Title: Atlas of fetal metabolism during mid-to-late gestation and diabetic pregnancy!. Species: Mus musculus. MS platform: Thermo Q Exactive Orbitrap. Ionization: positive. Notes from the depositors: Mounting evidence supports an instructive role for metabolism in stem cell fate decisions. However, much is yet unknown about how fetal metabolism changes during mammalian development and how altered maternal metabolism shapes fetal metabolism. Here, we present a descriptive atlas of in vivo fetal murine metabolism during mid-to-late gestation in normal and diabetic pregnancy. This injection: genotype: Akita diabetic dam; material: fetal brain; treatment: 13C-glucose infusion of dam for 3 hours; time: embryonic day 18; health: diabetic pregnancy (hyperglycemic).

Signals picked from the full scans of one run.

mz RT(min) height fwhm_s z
313.1749 12.40 3.8e4 309 -
397.1081 12.40 3.3e4 19 -
703.0789 12.40 2.4e4 19 -
212.1186 12.40 2.3e4 33 -
667.1053 12.40 1.7e4 16 -
212.1114 12.40 1.7e4 40 -
400.0533 12.40 1.5e4 13 -
342.2018 12.40 1.5e4 19 -
322.0451 12.40 1.5e4 19 -
422.0356 12.40 1.4e4 19 -
743.1034 12.40 1.4e4 13 -
244.1901 12.40 1.2e4 404 -
262.1432 12.40 9.0e3 363 -
407.0540 12.45 3.9e4 29 -
496.1873 12.45 3.8e4 19 -
321.9225 12.45 3.5e4 22 -
442.0219 12.45 2.1e4 22 -
464.0033 12.45 1.8e4 29 -
320.2174 12.45 1.6e4 35 -
459.0485 12.45 1.5e4 26 -
322.2241 12.45 1.2e4 19 -
244.1174 12.45 1.2e4 60 -
202.1069 12.45 1.0e4 33 -
392.2866 12.45 9.9e3 93 -
118.0511 12.45 7.2e3 255 -
175.0948 12.50 1.5e5 30 1
366.0398 12.50 1.5e5 32 1
70.0651 12.50 4.7e4 13 -
212.1360 12.50 3.0e4 32 -
212.1151 12.50 3.0e4 45 -
212.0745 12.50 2.9e4 43 -
536.1640 12.50 1.0e4 67 -
243.0738 12.50 8.4e3 99 -
198.1233 12.50 7.9e3 169 -
175.0900 12.55 1.8e5 48 1
175.1499 12.55 8.8e4 20 -
175.1085 12.55 8.1e4 33 -
276.1953 12.55 8.0e4 575 -
175.0856 12.55 6.4e4 26 -
175.1315 12.55 4.5e4 33 -
388.0217 12.55 3.1e4 29 -
212.0722 12.55 2.3e4 25 -
382.0139 12.55 2.2e4 32 -
429.0360 12.55 1.6e4 23 -
464.0174 12.55 1.5e4 32 -
238.1796 12.55 1.3e4 80 -
186.1121 12.55 1.2e4 50 -
218.1384 12.55 1.1e4 104 -
445.0126 12.55 1.1e4 16 -
158.0922 12.61 1.7e5 26 1
178.1287 12.61 5.7e4 26 -
212.1031 12.61 4.4e4 27 -
518.1710 12.61 4.2e4 16 -
130.0975 12.61 3.2e4 26 -
423.0313 12.61 2.6e4 26 -
231.0689 12.61 1.3e4 23 -
200.1643 12.61 8.9e3 147 -
160.1079 12.61 8.7e3 74 -
175.0591 12.66 1.7e5 10 1
175.1818 12.66 1.5e5 40 1
123.0404 12.66 1.2e5 386 1
175.1289 12.66 8.1e4 20 -
238.1143 12.66 6.0e4 27 -
219.1083 12.66 5.8e4 23 -
97.9917 12.66 5.1e4 412 -
254.0918 12.66 4.2e4 27 -
175.0980 12.66 4.1e4 17 -
349.2298 12.66 3.4e4 17 -
371.2118 12.66 2.9e4 20 -
213.0744 12.66 2.7e4 23 -
253.0958 12.66 2.3e4 27 -
295.0771 12.66 2.0e4 30 -
179.1318 12.66 1.7e4 26 -
157.1083 12.66 1.3e4 34 -
313.0747 12.66 1.1e4 20 -
240.1120 12.66 9.9e3 21 -
150.0265 12.66 8.2e3 59 -
169.0858 12.66 7.0e3 227 -
219.0825 12.72 9.7e4 24 -
212.1768 12.72 5.3e4 52 -
237.0806 12.72 3.5e4 27 -
175.1062 12.72 3.5e4 33 -
317.0591 12.72 1.6e4 20 -
391.0516 12.72 1.4e4 21 -
179.0903 12.72 1.4e4 24 -
259.0749 12.72 1.2e4 24 -
295.1184 12.72 1.0e4 17 -
164.0083 12.72 9.6e3 87 -
408.1876 12.72 9.4e3 13 -
201.1593 12.72 8.8e3 244 -
221.0738 12.72 7.5e3 27 -
117.1388 12.72 7.5e3 261 -
331.0015 12.72 6.6e3 30 -
175.1124 12.78 1.8e5 33 -
175.1355 12.78 6.5e4 33 -
180.0442 12.78 4.2e4 234 -
165.0673 12.78 2.0e4 362 -
235.0563 12.78 1.3e4 21 -
235.0977 12.78 9.4e3 17 -
331.1726 12.83 6.5e3 24 -
